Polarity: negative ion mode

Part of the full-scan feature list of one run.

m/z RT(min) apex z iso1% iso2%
148.896 7.70 2.7e1 - - -
361.715 7.70 2.1e1 - - -
100.931 7.72 1.3e1 - - -
488.779 7.72 1.2e1 - - -
136.886 7.72 8.8e0 - - -
512.619 7.74 8.1e0 - - -
532.715 7.75 1.9e1 - - -
163.882 7.75 1.7e1 - - -
219.817 7.75 1.4e1 - - -
175.876 7.75 1.1e1 - - -
528.680 7.75 1.1e1 - - -
418.774 7.79 2.6e1 - - -
248.932 7.79 2.4e1 - - -
216.822 7.79 2.0e1 - - -
234.865 7.81 1.5e1 - - -
102.962 7.81 1.1e1 - - -
393.695 7.81 7.1e0 - - -
102.932 7.82 2.5e1 - - -
367.746 7.82 1.4e1 - - -
597.555 7.82 8.1e0 - - -
129.931 7.82 7.1e0 - - -
450.654 7.84 1.7e1 - - -
186.886 7.84 1.4e1 - - -
586.603 7.84 1.3e1 - - -
414.744 7.86 1.6e1 - - -
488.668 7.86 1.6e1 - - -
176.855 7.86 1.3e1 - - -
597.627 7.86 1.1e1 - - -
344.852 7.87 2.6e1 - - -
368.720 7.87 2.4e1 - - -
418.779 7.89 2.3e1 - - -
217.823 7.89 2.0e1 - - -
322.745 7.89 1.8e1 - - -
250.940 7.91 2.0e1 - - -
100.928 7.91 1.8e1 - - -
365.701 7.91 1.8e1 - - -
178.837 7.91 1.1e1 - - -
180.848 7.91 7.5e0 - - -
360.716 7.92 2.3e1 - - -
438.679 7.92 1.5e1 - - -
362.710 7.94 2.3e1 - - -
490.767 7.94 2.2e1 - - -
360.709 7.96 2.0e1 - - -
399.703 7.96 1.5e1 - - -
245.854 7.96 1.5e1 - - -
638.671 7.96 1.3e1 - - -
402.695 7.96 1.2e1 - - -
405.705 7.96 9.0e0 - - -
102.929 7.98 2.6e1 - - -
420.774 7.98 1.7e1 - - -
187.884 8.01 2.0e1 - - -
214.827 8.01 1.3e1 - - -
356.714 8.01 1.2e1 - - -
220.821 8.03 2.7e1 - - -
174.892 8.03 1.6e1 - - -
452.667 8.03 1.2e1 - - -
236.866 8.04 1.0e1 - - -
364.712 8.06 2.5e1 - - -
344.847 8.06 2.4e1 - - -
117.925 8.06 1.1e1 - - -
216.820 8.08 1.6e1 - - -
535.692 8.08 1.4e1 - - -
390.795 8.09 1.9e1 - - -
309.776 8.09 1.8e1 - - -
188.884 8.09 1.5e1 - - -
538.653 8.09 1.4e1 - - -
401.796 8.11 2.3e1 - - -
418.771 8.11 2.1e1 - - -
136.887 8.11 1.1e1 - - -
102.933 8.13 2.7e1 - - -
148.898 8.13 2.2e1 - - -
238.858 8.13 1.9e1 - - -
476.681 8.13 1.1e1 - - -
732.553 8.13 7.1e0 - - -
262.814 8.15 1.8e1 - - -
177.858 8.16 9.8e0 - - -
180.938 8.18 1.0e1 - - -
508.665 8.18 9.1e0 - - -
102.930 8.20 2.5e1 - - -
448.665 8.20 1.7e1 - - -
316.864 8.20 1.5e1 - - -
346.824 8.20 1.4e1 - - -
324.738 8.21 1.8e1 - - -
319.753 8.21 1.6e1 - - -
186.881 8.21 1.5e1 - - -
320.740 8.21 1.5e1 - - -
237.864 8.21 1.4e1 - - -
646.591 8.21 1.2e1 - - -
247.934 8.21 1.2e1 - - -
630.572 8.21 1.1e1 - - -
190.881 8.23 2.7e1 - - -
365.714 8.23 2.1e1 - - -
236.863 8.23 1.5e1 - - -
243.807 8.23 1.2e1 - - -
184.884 8.25 2.0e1 - - -
261.817 8.25 1.7e1 - - -
174.890 8.25 1.6e1 - - -
300.870 8.25 1.0e1 - - -
192.885 8.25 1.0e1 - - -
299.781 8.26 2.7e1 - - -
